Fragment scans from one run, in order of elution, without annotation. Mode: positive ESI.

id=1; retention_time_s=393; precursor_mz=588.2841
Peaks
51.9337 : 23; 107.0868 : 43; 155.0525 : 34; 321.2373 : 25;
335.8178 : 24; 339.3356 : 30; 349.0019 : 20; 349.8241 : 21;
363.2625 : 22; 378.8230 : 28; 381.8544 : 27; 385.2885 : 22;
394.1959 : 20; 464.0375 : 34; 495.3270 : 20; 530.2876 : 46;
538.4494 : 31; 546.3665 : 21; 553.7416 : 31; 585.2477 : 23;
585.8545 : 40; 588.2786 : 100
//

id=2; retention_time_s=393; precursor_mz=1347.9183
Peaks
283.0289 : 15; 283.3136 : 13; 361.9134 : 18; 382.8425 : 12;
428.6976 : 12; 491.0308 : 11; 518.0621 : 14; 525.1577 : 11;
527.3355 : 11; 532.3383 : 13; 556.4473 : 11; 567.8433 : 11;
573.2152 : 12; 674.9534 : 14; 685.4362 : 100; 686.4360 : 84;
686.5021 : 25; 686.5647 : 13; 687.4457 : 55; 849.7976 : 14;
901.0062 : 14; 1016.9737 : 13
//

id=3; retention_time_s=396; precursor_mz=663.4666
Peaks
251.0418 : 9; 307.1090 : 7; 327.0831 : 25; 327.2042 : 6;
383.1394 : 41; 384.1454 : 13; 433.0064 : 8; 439.1451 : 6;
439.2040 : 54; 440.2090 : 22; 441.2090 : 7; 495.2635 : 100;
496.2645 : 26; 497.2702 : 15; 551.3240 : 42; 552.3241 : 25;
553.3393 : 14; 570.4357 : 7; 607.3846 : 16; 608.3989 : 6;
659.3617 : 7; 663.4597 : 61
//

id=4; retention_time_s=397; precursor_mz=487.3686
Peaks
97.0168 : 4; 107.0838 : 4; 112.0722 : 5; 125.0462 : 4;
128.9532 : 4; 144.0815 : 4; 171.0640 : 4; 202.1171 : 4;
255.9040 : 4; 267.8687 : 4; 270.1537 : 4; 295.8820 : 4;
305.1501 : 5; 326.2365 : 5; 353.1749 : 4; 356.8124 : 4;
357.2298 : 4; 361.2624 : 5; 388.7616 : 4; 406.8018 : 4;
409.7295 : 4; 487.3617 : 100
//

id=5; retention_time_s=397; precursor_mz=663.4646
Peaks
138.9581 : 6; 147.1152 : 6; 208.0684 : 6; 309.1202 : 6;
327.0811 : 27; 328.0810 : 15; 353.7737 : 6; 377.1750 : 7;
383.1384 : 27; 384.1426 : 11; 439.2028 : 51; 440.2025 : 17;
441.2205 : 8; 494.2468 : 7; 495.2638 : 100; 496.2680 : 38;
505.8270 : 7; 551.3283 : 47; 552.3297 : 18; 607.3906 : 24;
608.3862 : 10; 663.4633 : 51
//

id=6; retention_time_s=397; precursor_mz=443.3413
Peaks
123.1218 : 78; 125.0617 : 83; 147.1147 : 75; 218.8204 : 72;
237.8659 : 80; 254.8766 : 67; 261.1393 : 80; 267.0419 : 58;
274.0013 : 65; 274.9279 : 85; 278.0851 : 92; 285.2196 : 58;
318.1840 : 67; 319.7053 : 77; 339.7904 : 73; 351.2401 : 77;
352.6743 : 82; 365.1351 : 62; 377.3292 : 65; 404.7251 : 100;
433.1017 : 78; 441.2163 : 65
//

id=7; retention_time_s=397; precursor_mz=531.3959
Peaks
120.0843 : 14; 155.0326 : 15; 216.0470 : 17; 219.0324 : 15;
246.0605 : 19; 266.9411 : 15; 277.2229 : 25; 278.2113 : 13;
289.1659 : 15; 309.2339 : 16; 309.2934 : 17; 335.8105 : 17;
376.9272 : 15; 406.2280 : 21; 420.3118 : 20; 510.2817 : 17;
522.2973 : 17; 527.6647 : 14; 528.5017 : 14; 529.3668 : 15;
529.7698 : 19; 531.3891 : 100
//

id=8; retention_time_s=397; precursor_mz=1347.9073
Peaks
133.9780 : 6; 226.9707 : 6; 299.9459 : 5; 381.2169 : 5;
494.0300 : 5; 500.7859 : 5; 571.4012 : 7; 584.0350 : 5;
608.4037 : 6; 657.0079 : 5; 668.6136 : 8; 685.4341 : 100;
686.4401 : 44; 687.4429 : 18; 688.4504 : 8; 701.1391 : 5;
775.6857 : 5; 843.8842 : 5; 902.9490 : 6; 1086.0668 : 6;
1098.6177 : 7; 1103.0222 : 6
//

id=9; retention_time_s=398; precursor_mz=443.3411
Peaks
107.0909 : 5; 134.9982 : 4; 139.0143 : 4; 163.0996 : 4;
193.1529 : 4; 199.1149 : 4; 248.9850 : 4; 261.1251 : 4;
278.0832 : 4; 291.0883 : 4; 293.3198 : 4; 294.0736 : 4;
306.1789 : 4; 312.2299 : 4; 325.1445 : 4; 327.1429 : 4;
352.6804 : 5; 353.6739 : 5; 354.1667 : 5; 354.6776 : 7;
407.2193 : 7; 443.3345 : 100
//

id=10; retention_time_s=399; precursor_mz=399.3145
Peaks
117.9499 : 76; 153.0441 : 93; 159.1133 : 100; 185.1306 : 76;
191.1417 : 91; 193.0865 : 91; 223.0656 : 49; 244.8475 : 69;
258.0639 : 56; 270.2322 : 100; 291.0880 : 80; 317.0276 : 78;
324.2392 : 62; 344.6707 : 75; 351.1505 : 56; 352.6776 : 69;
353.6685 : 62; 377.2247 : 53; 379.2375 : 64; 389.7628 : 82;
393.0073 : 71; 396.2216 : 78
//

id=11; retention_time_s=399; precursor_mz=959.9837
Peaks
135.0473 : 52; 157.8656 : 23; 226.9407 : 25; 243.9980 : 22;
270.1831 : 22; 297.2357 : 29; 297.3146 : 26; 299.1493 : 23;
385.1830 : 25; 442.2285 : 25; 496.2974 : 24; 533.1421 : 20;
551.7668 : 21; 560.7136 : 21; 561.8217 : 21; 685.4296 : 100;
686.4476 : 57; 687.4351 : 24; 702.6100 : 23; 705.6943 : 25;
804.1399 : 26; 843.6585 : 20
//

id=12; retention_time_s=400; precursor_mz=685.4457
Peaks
144.8803 : 44; 147.1144 : 57; 155.9681 : 43; 235.8684 : 56;
246.9820 : 47; 343.7194 : 42; 404.1321 : 42; 425.2178 : 44;
431.2805 : 53; 483.1455 : 40; 496.2728 : 52; 497.2816 : 44;
502.4974 : 49; 553.3381 : 65; 606.3936 : 54; 608.3998 : 46;
646.8484 : 42; 670.0904 : 41; 673.9064 : 41; 680.5068 : 44;
683.4435 : 100; 683.9118 : 42
//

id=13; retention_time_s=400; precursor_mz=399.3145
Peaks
53.0338 : 72; 123.1144 : 79; 173.0819 : 74; 175.0144 : 67;
178.9809 : 100; 210.0335 : 59; 211.7677 : 59; 217.0337 : 69;
241.0934 : 62; 243.1590 : 70; 245.0933 : 38; 252.1446 : 36;
258.8571 : 48; 269.0292 : 61; 278.0847 : 48; 282.1452 : 43;
344.1771 : 57; 346.9816 : 89; 352.6846 : 69; 353.1594 : 52;
363.2506 : 51; 388.7531 : 64
//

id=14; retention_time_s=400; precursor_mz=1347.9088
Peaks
134.9937 : 4; 275.1585 : 4; 429.8433 : 4; 458.0028 : 4;
496.2746 : 4; 526.3617 : 4; 548.2095 : 5; 552.1262 : 4;
584.6836 : 4; 636.1064 : 4; 647.3142 : 4; 651.7983 : 4;
654.8965 : 4; 663.4351 : 4; 668.7464 : 4; 681.6548 : 4;
685.3075 : 4; 685.4349 : 100; 685.7817 : 4; 686.4324 : 57;
687.4396 : 10; 1331.5751 : 4
//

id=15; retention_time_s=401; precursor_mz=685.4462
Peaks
162.9446 : 86; 233.2199 : 70; 237.1079 : 61; 263.7928 : 76;
305.1906 : 70; 314.2553 : 61; 343.8342 : 58; 384.1368 : 79;
385.2064 : 61; 415.8433 : 75; 437.2493 : 79; 440.2091 : 100;
459.2948 : 59; 502.2030 : 58; 510.9336 : 66; 519.3447 : 63;
581.7523 : 63; 624.4450 : 61; 625.4252 : 62; 651.8143 : 66;
671.3591 : 70; 683.0385 : 66
//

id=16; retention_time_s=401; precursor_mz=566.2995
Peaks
56.0450 : 10; 137.0948 : 8; 149.1348 : 8; 177.1230 : 8;
190.1067 : 11; 193.1197 : 8; 204.0997 : 8; 220.1710 : 35;
241.1214 : 8; 241.1492 : 9; 297.3661 : 9; 298.1950 : 14;
326.1980 : 9; 330.1571 : 10; 382.2589 : 8; 420.2545 : 9;
520.2833 : 100; 521.2894 : 51; 522.2831 : 11; 548.2578 : 9;
549.2728 : 10; 563.3755 : 10
//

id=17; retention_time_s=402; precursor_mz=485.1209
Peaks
47.0704 : 88; 140.1524 : 61; 167.0015 : 73; 168.0035 : 54;
179.0184 : 91; 181.1765 : 61; 185.1224 : 100; 251.1567 : 39;
256.2797 : 41; 272.8625 : 71; 281.9216 : 86; 297.1225 : 34;
340.1866 : 38; 346.9116 : 34; 379.2336 : 59; 388.9930 : 55;
389.7863 : 80; 423.1851 : 86; 438.6821 : 86; 450.2629 : 59;
458.1269 : 23; 483.2838 : 50
//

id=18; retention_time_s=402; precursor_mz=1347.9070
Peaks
237.7921 : 3; 478.3849 : 3; 664.4509 : 3; 683.7057 : 4;
685.2479 : 3; 685.4325 : 100; 686.4351 : 33; 687.4452 : 10;
703.3962 : 4; 1039.9510 : 4
//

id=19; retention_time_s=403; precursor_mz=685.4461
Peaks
118.9964 : 67; 130.9978 : 61; 148.1183 : 83; 230.0729 : 79;
286.0272 : 61; 293.1600 : 70; 301.0640 : 62; 305.7128 : 74;
321.1342 : 88; 373.2157 : 80; 383.1432 : 100; 425.9086 : 61;
440.2023 : 86; 441.2228 : 61; 458.2723 : 70; 467.3494 : 62;
496.3069 : 65; 497.2625 : 79; 572.1013 : 79; 658.4070 : 64;
662.8217 : 74; 665.1141 : 95
//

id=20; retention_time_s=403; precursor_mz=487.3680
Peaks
144.0458 : 68; 160.9086 : 80; 167.9650 : 94; 247.8028 : 76;
251.0719 : 100; 258.8930 : 66; 263.0309 : 72; 313.1805 : 88;
314.9865 : 70; 318.7917 : 66; 347.2606 : 72; 352.2333 : 78;
354.2458 : 68; 356.2302 : 84; 361.8607 : 92; 367.8941 : 68;
379.1721 : 90; 394.7694 : 84; 409.2345 : 72; 435.3376 : 68;
447.1395 : 88; 479.2305 : 78
//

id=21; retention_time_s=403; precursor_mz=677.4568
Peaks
158.9629 : 26; 159.1186 : 25; 193.2361 : 32; 251.0435 : 28;
273.0108 : 30; 307.0994 : 26; 323.1597 : 28; 381.2989 : 26;
383.1378 : 38; 423.4026 : 26; 439.2086 : 48; 440.1972 : 27;
470.2941 : 29; 495.2635 : 100; 496.2688 : 51; 551.3218 : 42;
552.3126 : 32; 572.1203 : 34; 587.1710 : 28; 608.3947 : 37;
664.4932 : 30; 677.4497 : 44
//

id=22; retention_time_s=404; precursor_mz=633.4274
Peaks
101.0592 : 61; 251.8671 : 48; 254.8450 : 49; 270.1604 : 73;
291.2478 : 100; 299.1572 : 49; 303.9682 : 58; 307.2562 : 48;
356.8238 : 60; 367.7947 : 67; 379.1409 : 60; 413.2624 : 61;
426.1919 : 51; 476.7717 : 57; 490.1846 : 55; 499.3441 : 48;
522.3795 : 69; 522.5432 : 57; 561.3457 : 49; 564.3204 : 63;
591.2191 : 55; 631.4929 : 55
//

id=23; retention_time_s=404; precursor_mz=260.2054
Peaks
75.9052 : 10; 128.9601 : 10; 132.0774 : 9; 147.0640 : 10;
149.0426 : 11; 149.1009 : 10; 158.1031 : 14; 159.0181 : 10;
172.0834 : 12; 199.1262 : 9; 214.1356 : 9; 216.1378 : 10;
228.1293 : 11; 229.1458 : 35; 230.1545 : 43; 231.1525 : 10;
235.1267 : 10; 236.2572 : 12; 244.1698 : 100; 245.1738 : 39;
246.1802 : 23; 260.2022 : 97
//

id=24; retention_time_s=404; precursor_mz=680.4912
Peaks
158.9679 : 33; 251.0434 : 33; 255.9328 : 27; 300.1494 : 32;
309.8503 : 36; 344.1704 : 29; 383.1404 : 28; 383.7315 : 31;
384.1467 : 55; 413.2664 : 34; 439.1964 : 46; 440.1855 : 75;
440.2180 : 44; 495.2691 : 51; 496.2655 : 54; 551.3272 : 100;
552.3421 : 29; 596.9385 : 29; 607.3955 : 53; 608.3874 : 79;
678.4373 : 40; 678.9515 : 34
//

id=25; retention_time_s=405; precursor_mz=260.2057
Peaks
65.0959 : 5; 113.9255 : 6; 115.9761 : 6; 121.0677 : 7;
145.1106 : 5; 147.0833 : 5; 152.8866 : 6; 160.1141 : 10;
166.1205 : 6; 168.8223 : 7; 174.1326 : 10; 184.1084 : 6;
188.1016 : 6; 189.1492 : 10; 204.1368 : 6; 228.1393 : 8;
229.1474 : 20; 230.1547 : 19; 231.1443 : 5; 235.1205 : 14;
244.1680 : 100; 245.1749 : 49
//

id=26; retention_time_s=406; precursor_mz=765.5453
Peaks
102.0982 : 14; 126.8980 : 12; 130.9976 : 15; 285.1692 : 17;
287.1590 : 12; 292.2301 : 14; 333.2695 : 12; 403.8806 : 12;
495.1675 : 11; 510.3895 : 13; 538.2323 : 11; 605.2188 : 10;
661.1311 : 14; 665.5035 : 11; 684.5271 : 14; 685.4278 : 36;
686.4366 : 52; 687.4376 : 11; 702.4202 : 13; 719.4279 : 11;
756.8109 : 11; 765.5349 : 100
//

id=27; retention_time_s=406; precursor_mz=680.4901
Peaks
253.2998 : 29; 283.7224 : 25; 307.1072 : 23; 327.0962 : 26;
327.7660 : 26; 377.9712 : 30; 383.1381 : 100; 439.2006 : 93;
440.2046 : 43; 494.8487 : 40; 495.0789 : 27; 495.2613 : 99;
496.2712 : 66; 551.3338 : 92; 552.3367 : 41; 607.3739 : 36;
607.3828 : 30; 608.3946 : 32; 654.8464 : 27; 677.4802 : 50;
678.4575 : 45; 678.5570 : 27
//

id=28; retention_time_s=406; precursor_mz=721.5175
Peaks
161.1559 : 10; 251.0464 : 13; 285.1457 : 11; 310.8423 : 12;
314.8661 : 10; 329.2739 : 11; 330.2100 : 12; 386.1680 : 11;
453.2708 : 10; 471.4324 : 11; 495.2740 : 11; 496.2620 : 11;
552.3277 : 14; 607.3113 : 10; 607.4055 : 11; 629.1989 : 14;
640.7540 : 15; 674.6742 : 14; 682.4094 : 12; 685.4313 : 100;
685.7462 : 10; 686.4760 : 12
//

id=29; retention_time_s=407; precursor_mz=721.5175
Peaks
154.9632 : 6; 200.8909 : 6; 226.9557 : 6; 293.2244 : 5;
295.0916 : 6; 363.1752 : 5; 383.1389 : 6; 407.7738 : 6;
439.2020 : 6; 454.2543 : 6; 495.1099 : 6; 495.2709 : 11;
503.6627 : 6; 515.0945 : 7; 536.1288 : 7; 548.0564 : 6;
551.3224 : 7; 650.7325 : 6; 684.4229 : 7; 685.4336 : 62;
686.4382 : 9; 721.5069 : 100
//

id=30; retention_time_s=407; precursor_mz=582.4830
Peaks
102.0941 : 12; 123.1187 : 19; 124.1242 : 16; 130.1607 : 11;
191.9295 : 12; 202.8988 : 11; 232.9707 : 16; 276.9048 : 13;
281.7613 : 14; 311.2956 : 69; 312.2968 : 29; 313.3070 : 29;
367.8669 : 12; 368.3509 : 100; 369.3564 : 40; 394.3628 : 17;
441.7557 : 13; 451.4336 : 14; 464.0675 : 16; 497.2911 : 13;
539.3503 : 18; 580.7543 : 13
//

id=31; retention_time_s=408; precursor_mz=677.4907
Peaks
197.9762 : 21; 245.0343 : 24; 340.7925 : 19; 383.1374 : 58;
384.1354 : 28; 409.1735 : 26; 414.7766 : 20; 422.8207 : 20;
439.1999 : 72; 455.2234 : 21; 481.2435 : 24; 481.2754 : 20;
495.2643 : 100; 495.3224 : 21; 496.2635 : 22; 496.3008 : 19;
551.3243 : 89; 607.3795 : 28; 608.3983 : 30; 639.0722 : 19;
642.3720 : 20; 663.4350 : 33
//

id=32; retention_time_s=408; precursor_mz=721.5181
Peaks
184.8923 : 7; 189.0944 : 10; 311.2986 : 8; 330.1231 : 8;
370.8466 : 9; 372.1547 : 8; 374.2964 : 7; 376.3129 : 10;
400.9898 : 7; 439.0991 : 7; 439.1975 : 7; 495.2672 : 8;
543.8151 : 9; 549.4316 : 8; 552.3154 : 15; 605.3605 : 8;
608.3842 : 9; 635.3343 : 9; 685.4318 : 100; 686.4497 : 7;
687.9210 : 8; 718.5098 : 7
//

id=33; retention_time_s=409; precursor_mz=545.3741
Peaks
150.1354 : 22; 213.9399 : 27; 232.0723 : 20; 237.1174 : 17;
260.0307 : 18; 278.2078 : 18; 292.0361 : 26; 318.7130 : 24;
341.2005 : 25; 356.9851 : 17; 368.9632 : 18; 400.7468 : 13;
437.7280 : 20; 447.2904 : 25; 493.2073 : 24; 501.3604 : 18;
503.2651 : 13; 525.4175 : 15; 528.4465 : 16; 537.0969 : 22;
543.3743 : 20; 545.3662 : 100
//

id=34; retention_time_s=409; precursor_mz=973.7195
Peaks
129.9859 : 28; 133.9826 : 28; 149.0570 : 33; 226.9496 : 27;
289.2673 : 24; 309.1281 : 30; 311.1511 : 73; 311.2555 : 64;
312.2592 : 25; 312.3565 : 24; 314.1459 : 30; 490.2459 : 23;
495.2649 : 27; 527.6918 : 27; 542.7343 : 28; 661.5301 : 26;
685.4377 : 100; 685.7198 : 27; 686.3506 : 28; 686.4404 : 54;
690.4551 : 28; 726.2127 : 32
//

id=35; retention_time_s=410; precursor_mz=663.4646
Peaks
147.1179 : 15; 148.1205 : 8; 251.0499 : 21; 279.8202 : 4;
291.3358 : 4; 327.0780 : 31; 328.0773 : 12; 363.1683 : 5;
383.1396 : 87; 384.1411 : 16; 385.1463 : 5; 439.2003 : 100;
440.2037 : 35; 495.2649 : 97; 496.2688 : 41; 497.2618 : 8;
551.3253 : 45; 552.3293 : 24; 552.3676 : 6; 553.3315 : 6;
607.3861 : 15; 608.3934 : 14
//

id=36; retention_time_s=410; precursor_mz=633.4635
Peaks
107.0456 : 3; 142.9108 : 3; 158.9602 : 4; 190.9353 : 3;
219.0883 : 3; 248.2600 : 3; 277.0769 : 4; 320.8627 : 3;
371.0727 : 3; 379.8035 : 5; 437.2213 : 4; 454.8567 : 4;
464.7750 : 3; 466.1319 : 3; 498.0502 : 3; 546.1150 : 3;
571.4389 : 3; 577.2628 : 4; 592.7294 : 3; 608.4593 : 3;
630.3924 : 3; 633.4544 : 100
//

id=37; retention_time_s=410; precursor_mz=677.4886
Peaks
124.0665 : 21; 165.2135 : 29; 166.0948 : 23; 243.1220 : 19;
287.1521 : 26; 327.0744 : 37; 383.1400 : 57; 439.2021 : 69;
440.2164 : 24; 441.2035 : 22; 486.4897 : 23; 495.2693 : 94;
496.2642 : 47; 497.2779 : 20; 505.3389 : 20; 551.3312 : 100;
552.3185 : 41; 552.3476 : 29; 586.7988 : 21; 607.3953 : 83;
650.4277 : 21; 663.4503 : 58
//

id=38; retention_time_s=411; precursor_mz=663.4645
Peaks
119.0888 : 4; 147.1169 : 11; 251.0495 : 12; 287.8681 : 3;
307.1109 : 11; 327.0782 : 46; 328.0757 : 11; 339.2664 : 3;
363.1705 : 6; 383.1396 : 68; 384.1432 : 26; 385.1499 : 5;
439.2013 : 100; 440.2053 : 35; 441.2056 : 6; 495.2644 : 99;
496.2687 : 35; 497.2729 : 9; 551.3278 : 25; 552.3338 : 11;
607.3890 : 10; 608.3873 : 8
//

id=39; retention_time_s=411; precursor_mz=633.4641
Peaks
132.0501 : 60; 158.9680 : 60; 160.1068 : 57; 247.9032 : 67;
299.8601 : 78; 301.1505 : 63; 326.1291 : 70; 335.1329 : 77;
338.8780 : 72; 352.9398 : 90; 398.7737 : 78; 426.7841 : 73;
432.3033 : 60; 436.9006 : 83; 437.2351 : 85; 456.3190 : 62;
496.3116 : 92; 524.2284 : 62; 531.0907 : 65; 534.7158 : 80;
544.3222 : 100; 631.4379 : 70
//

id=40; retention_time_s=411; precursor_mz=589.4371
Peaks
170.9341 : 82; 216.7647 : 60; 219.1506 : 61; 239.0341 : 58;
244.0419 : 69; 270.8677 : 68; 303.1432 : 61; 306.1690 : 58;
313.0328 : 63; 320.8919 : 65; 340.7601 : 68; 356.8279 : 60;
365.9309 : 74; 378.4091 : 90; 386.0043 : 87; 393.2161 : 81;
433.1106 : 71; 473.9905 : 73; 484.7757 : 69; 493.8449 : 65;
495.2524 : 82; 566.0480 : 100
//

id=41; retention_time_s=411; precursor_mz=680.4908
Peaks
44.9084 : 14; 147.1221 : 12; 238.1180 : 12; 251.0461 : 15;
380.6503 : 16; 383.1426 : 28; 412.6844 : 14; 439.2016 : 46;
440.2114 : 39; 495.2631 : 93; 496.2122 : 14; 496.2627 : 27;
497.2576 : 25; 551.3273 : 100; 552.3322 : 27; 607.3918 : 44;
607.4496 : 16; 608.3958 : 18; 658.8466 : 14; 663.4443 : 39;
667.1949 : 15; 677.4550 : 15
//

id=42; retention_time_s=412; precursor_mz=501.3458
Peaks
99.9977 : 98; 123.0381 : 65; 123.1286 : 100; 125.1376 : 98;
146.0931 : 76; 163.1508 : 87; 164.9454 : 80; 228.1209 : 73;
266.9512 : 73; 269.2226 : 76; 275.1362 : 65; 304.8436 : 55;
310.8568 : 69; 311.8437 : 62; 314.9549 : 58; 328.2099 : 85;
363.2706 : 91; 378.2117 : 78; 379.1684 : 60; 381.1552 : 89;
396.8246 : 58; 474.6798 : 60
//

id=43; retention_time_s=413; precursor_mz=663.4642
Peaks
147.1137 : 6; 251.0494 : 13; 307.1091 : 5; 327.0774 : 28;
328.0742 : 5; 363.1701 : 6; 383.1394 : 53; 384.1469 : 11;
385.1496 : 5; 439.2021 : 73; 440.2046 : 24; 441.2083 : 8;
495.2647 : 100; 496.2711 : 28; 497.2735 : 7; 509.1996 : 5;
551.3275 : 56; 552.3343 : 21; 553.3287 : 4; 607.3890 : 17;
608.3909 : 6; 609.3879 : 7
//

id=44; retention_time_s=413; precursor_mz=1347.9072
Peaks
663.4475 : 5; 685.4363 : 100; 686.4396 : 47; 687.4446 : 12
//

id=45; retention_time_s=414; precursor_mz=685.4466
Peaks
54.9084 : 72; 89.9425 : 68; 227.1930 : 71; 243.1287 : 100;
295.1913 : 87; 309.0978 : 85; 339.3141 : 75; 466.3134 : 69;
496.2604 : 94; 497.2905 : 93; 523.7091 : 71; 553.3413 : 77;
563.6073 : 74; 567.6829 : 68; 570.8360 : 77; 573.4592 : 71;
604.7596 : 71; 651.4091 : 77; 660.7075 : 75; 665.3866 : 69;
666.7169 : 68; 683.2322 : 71
//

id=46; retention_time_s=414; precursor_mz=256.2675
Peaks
89.0388 : 18; 107.0829 : 19; 109.0983 : 23; 115.0501 : 29;
117.0375 : 22; 127.9677 : 28; 130.1200 : 21; 156.0779 : 48;
167.0661 : 39; 171.0974 : 18; 172.1045 : 27; 172.1672 : 21;
184.1102 : 17; 186.1044 : 18; 186.1858 : 32; 196.0546 : 18;
198.1419 : 20; 216.9347 : 27; 223.1254 : 27; 228.8339 : 21;
238.2501 : 27; 256.2669 : 100
//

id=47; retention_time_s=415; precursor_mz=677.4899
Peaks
117.0914 : 19; 157.1215 : 21; 175.0307 : 18; 184.8845 : 20;
254.8643 : 18; 279.2318 : 20; 304.1525 : 22; 320.8634 : 22;
327.0835 : 49; 383.1434 : 58; 384.1535 : 21; 439.2026 : 92;
440.1952 : 34; 466.1930 : 19; 495.2646 : 100; 496.2664 : 37;
532.1325 : 21; 551.3194 : 43; 607.3858 : 54; 608.3940 : 41;
663.4457 : 36; 675.4613 : 19
//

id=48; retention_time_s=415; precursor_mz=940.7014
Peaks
184.8900 : 21; 193.0868 : 21; 211.0767 : 19; 214.1413 : 24;
275.1560 : 19; 276.1804 : 23; 276.2598 : 21; 277.1301 : 21;
278.1416 : 19; 280.1671 : 22; 281.2943 : 19; 310.2221 : 20;
353.2690 : 24; 541.1276 : 16; 566.2706 : 21; 572.1921 : 18;
575.8638 : 17; 678.4648 : 21; 685.4464 : 100; 686.4346 : 62;
687.4505 : 25; 860.9927 : 19
//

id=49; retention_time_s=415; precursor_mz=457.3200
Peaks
121.0614 : 55; 137.9489 : 56; 151.1544 : 71; 159.1237 : 78;
172.1097 : 69; 173.1165 : 49; 178.0135 : 69; 204.9825 : 100;
249.1017 : 65; 253.8739 : 36; 261.1493 : 44; 262.8180 : 49;
263.8968 : 49; 274.8260 : 78; 297.8233 : 75; 313.1948 : 53;
328.2135 : 58; 355.2094 : 58; 370.3147 : 64; 395.3789 : 40;
454.3187 : 78; 455.7665 : 64
//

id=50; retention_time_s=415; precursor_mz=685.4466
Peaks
111.0485 : 46; 123.1131 : 48; 293.1839 : 48; 313.8044 : 40;
353.2615 : 100; 354.0960 : 64; 371.8367 : 43; 383.1348 : 54;
440.2046 : 48; 447.7627 : 41; 490.5640 : 45; 496.3336 : 46;
516.8267 : 43; 516.8629 : 43; 520.1532 : 48; 530.7879 : 41;
561.5772 : 55; 666.4855 : 54; 666.8298 : 49; 667.4055 : 40;
683.4491 : 63; 683.6515 : 44
//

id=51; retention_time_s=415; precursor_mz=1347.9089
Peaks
685.4346 : 100; 686.4366 : 47; 687.4361 : 13
//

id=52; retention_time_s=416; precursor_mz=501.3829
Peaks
103.0518 : 7; 121.0876 : 7; 137.0364 : 7; 166.1643 : 5;
176.9767 : 5; 181.0616 : 8; 184.0249 : 5; 205.1050 : 5;
247.2079 : 6; 294.8254 : 7; 302.7378 : 5; 305.1563 : 5;
323.8614 : 6; 333.2227 : 8; 380.0602 : 6; 391.7541 : 7;
426.1388 : 8; 444.8908 : 5; 457.3217 : 6; 499.3430 : 6;
499.4015 : 5; 501.3762 : 100
//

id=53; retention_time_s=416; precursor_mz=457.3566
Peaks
126.1057 : 6; 131.0479 : 7; 136.1083 : 8; 141.1251 : 5;
155.9958 : 6; 164.1207 : 6; 175.0860 : 8; 208.9624 : 6;
209.9649 : 8; 245.9109 : 9; 261.1428 : 8; 262.1306 : 5;
274.0840 : 6; 283.7195 : 5; 298.9096 : 6; 301.0675 : 7;
311.1411 : 6; 312.1600 : 6; 319.1401 : 8; 331.2347 : 6;
413.4205 : 6; 457.3500 : 100
//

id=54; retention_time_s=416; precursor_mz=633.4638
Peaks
158.9705 : 40; 185.1254 : 60; 228.2020 : 59; 232.9498 : 44;
248.9132 : 44; 260.2045 : 40; 298.3214 : 68; 301.1504 : 60;
306.1097 : 53; 353.2801 : 56; 382.2011 : 43; 393.2288 : 63;
402.2389 : 40; 413.6674 : 53; 436.2767 : 51; 505.7873 : 60;
557.7163 : 41; 567.2655 : 63; 591.6068 : 50; 603.3848 : 49;
615.3928 : 100; 631.5834 : 41
//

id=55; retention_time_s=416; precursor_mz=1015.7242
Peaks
195.0637 : 6; 350.2564 : 5; 350.3421 : 5; 351.1995 : 5;
354.3046 : 5; 356.2153 : 5; 356.2673 : 5; 356.2917 : 5;
458.7498 : 4; 493.0578 : 6; 583.7086 : 4; 594.5489 : 4;
632.9246 : 7; 647.4122 : 5; 659.8583 : 5; 670.0922 : 4;
684.8925 : 5; 685.4339 : 100; 685.8320 : 4; 686.4360 : 36;
687.4432 : 16; 688.4297 : 6
//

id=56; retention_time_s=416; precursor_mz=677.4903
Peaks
44.9898 : 14; 147.1221 : 16; 160.1496 : 15; 207.1653 : 14;
269.1540 : 14; 287.2032 : 16; 307.0985 : 14; 321.3198 : 13;
376.0819 : 13; 383.1451 : 43; 384.1425 : 23; 410.7660 : 13;
439.2079 : 82; 440.2076 : 24; 495.2679 : 100; 496.2711 : 42;
551.3284 : 70; 552.3308 : 19; 589.4304 : 13; 607.3911 : 64;
663.4540 : 37; 664.4356 : 13
//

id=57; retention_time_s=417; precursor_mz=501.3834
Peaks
62.0916 : 98; 147.1147 : 74; 149.0280 : 68; 177.1672 : 70;
195.0941 : 64; 239.0277 : 87; 243.1440 : 68; 251.1600 : 72;
295.1430 : 100; 323.2060 : 77; 326.2797 : 83; 329.2560 : 83;
365.2493 : 89; 367.2375 : 66; 399.1311 : 74; 412.4495 : 72;
425.1734 : 64; 425.2782 : 64; 426.0234 : 94; 442.2873 : 64;
450.6772 : 77; 499.2418 : 98
//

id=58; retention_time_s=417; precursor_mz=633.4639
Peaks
46.9122 : 58; 151.1395 : 98; 193.1392 : 71; 219.8905 : 100;
225.8836 : 77; 281.1738 : 67; 282.2895 : 62; 317.2653 : 87;
323.8396 : 85; 343.0894 : 75; 353.2723 : 60; 381.7729 : 58;
408.8116 : 87; 412.1787 : 67; 470.7803 : 77; 470.9617 : 81;
472.7862 : 60; 505.3349 : 77; 552.7962 : 87; 558.5246 : 94;
615.3623 : 79; 630.9478 : 75
//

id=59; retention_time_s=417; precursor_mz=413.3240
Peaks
97.9660 : 14; 117.0719 : 9; 157.0886 : 12; 167.9004 : 10;
171.0667 : 10; 181.0989 : 14; 185.9331 : 15; 190.1305 : 14;
217.1045 : 11; 240.2200 : 9; 251.2010 : 9; 288.0333 : 10;
294.0635 : 12; 305.0363 : 10; 306.1617 : 10; 313.2151 : 9;
323.0557 : 10; 329.0863 : 10; 335.9674 : 10; 370.8277 : 13;
392.0651 : 11; 413.3187 : 100
//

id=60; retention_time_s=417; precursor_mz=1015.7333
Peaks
185.9033 : 15; 265.9763 : 15; 307.1829 : 16; 334.3169 : 18;
351.2477 : 15; 354.2081 : 29; 355.2878 : 15; 357.1171 : 18;
357.1472 : 13; 359.9208 : 13; 376.1163 : 14; 485.9415 : 14;
551.3418 : 16; 601.7574 : 15; 607.4686 : 17; 685.4305 : 100;
686.1896 : 16; 686.4324 : 81; 687.4399 : 24; 687.4557 : 15;
701.3817 : 14; 928.1880 : 16
//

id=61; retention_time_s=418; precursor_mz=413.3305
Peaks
105.0698 : 57; 107.0477 : 55; 147.0809 : 42; 147.1199 : 61;
149.1198 : 48; 171.1109 : 47; 174.1364 : 45; 182.0859 : 52;
194.1001 : 50; 194.9482 : 46; 195.9485 : 46; 225.1125 : 52;
269.0208 : 100; 291.8900 : 46; 326.1503 : 49; 328.0292 : 50;
328.2996 : 53; 361.0960 : 54; 364.4509 : 45; 372.2317 : 58;
396.3882 : 52; 396.4318 : 47
//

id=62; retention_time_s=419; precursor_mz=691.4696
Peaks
157.1188 : 8; 207.1250 : 9; 226.9467 : 9; 301.8205 : 12;
350.9791 : 7; 402.4901 : 12; 439.2188 : 8; 440.2261 : 10;
455.8169 : 8; 517.9671 : 11; 530.9708 : 9; 551.3464 : 7;
575.3665 : 9; 622.2590 : 9; 626.3816 : 8; 675.8898 : 8;
677.7124 : 8; 687.4303 : 9; 688.4475 : 14; 688.5208 : 8;
689.4441 : 11; 691.4603 : 100
//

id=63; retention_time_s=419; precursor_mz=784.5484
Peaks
92.0498 : 16; 107.0854 : 21; 117.0998 : 21; 122.0969 : 100;
123.0951 : 42; 124.0904 : 23; 255.1532 : 16; 336.8398 : 15;
372.9002 : 24; 399.8431 : 17; 467.8225 : 18; 474.2717 : 15;
495.2666 : 17; 527.3859 : 19; 544.0058 : 15; 551.3229 : 21;
552.3266 : 16; 685.4221 : 20; 685.4551 : 17; 686.4463 : 23;
696.3831 : 18; 747.4028 : 46
//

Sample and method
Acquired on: maXis
Preparation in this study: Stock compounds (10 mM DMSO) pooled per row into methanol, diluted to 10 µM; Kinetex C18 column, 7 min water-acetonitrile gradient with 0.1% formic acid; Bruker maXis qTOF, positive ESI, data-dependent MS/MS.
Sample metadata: dose: 10 µM; extract: methanol; run type: standard
Data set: NIH Pharmacologically Active Library
